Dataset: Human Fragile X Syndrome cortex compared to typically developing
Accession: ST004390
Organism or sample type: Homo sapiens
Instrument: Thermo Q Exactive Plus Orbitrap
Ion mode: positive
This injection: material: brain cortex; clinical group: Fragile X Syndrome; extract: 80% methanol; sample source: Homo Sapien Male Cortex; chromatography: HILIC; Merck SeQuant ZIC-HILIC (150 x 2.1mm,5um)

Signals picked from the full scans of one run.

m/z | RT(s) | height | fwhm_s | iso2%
529.165 | 251 | 1.0e5 | 22 | -
507.183 | 251 | 9.2e4 | 20 | -
439.193 | 251 | 7.0e4 | 17 | -
257.091 | 251 | 7.0e4 | 22 | -
252.074 | 251 | 6.3e4 | 23 | -
101.116 | 251 | 5.5e4 | 59 | -
523.129 | 251 | 5.4e4 | 10 | -
259.165 | 251 | 4.8e4 | 20 | -
343.197 | 251 | 4.5e4 | 29 | -
185.165 | 251 | 4.5e4 | 23 | -
242.175 | 251 | 4.0e4 | 19 | -
91.055 | 253 | 5.2e5 | 14 | -
120.081 | 253 | 3.7e5 | 12 | -
296.135 | 253 | 3.2e5 | 14 | -
513.219 | 253 | 1.8e5 | 16 | -
233.067 | 253 | 1.0e5 | 19 | -
242.150 | 253 | 8.6e4 | 23 | -
163.075 | 253 | 6.7e4 | 70 | -
172.043 | 253 | 6.0e4 | 39 | -
214.107 | 253 | 5.6e4 | 48 | -
253.216 | 253 | 5.2e4 | 64 | -
171.109 | 253 | 4.8e4 | 23 | -
324.091 | 254 | 2.2e5 | 33 | -
355.051 | 254 | 1.3e5 | 14 | -
498.205 | 254 | 1.3e5 | 20 | -
119.049 | 254 | 1.3e5 | 49 | -
114.038 | 254 | 1.2e5 | 38 | -
245.118 | 254 | 9.4e4 | 36 | -
168.113 | 254 | 8.4e4 | 51 | -
243.134 | 254 | 7.6e4 | 38 | -
324.217 | 254 | 6.4e4 | 81 | -
154.086 | 254 | 6.2e4 | 16 | -
119.086 | 256 | 5.0e5 | 37 | -
74.061 | 256 | 2.7e5 | 32 | -
116.107 | 256 | 1.4e5 | 212 | -
289.121 | 256 | 1.2e5 | 33 | -
180.102 | 256 | 1.1e5 | 51 | -
97.029 | 256 | 8.1e4 | 17 | -
301.139 | 256 | 8.0e4 | 20 | -
158.165 | 256 | 6.4e4 | 35 | -
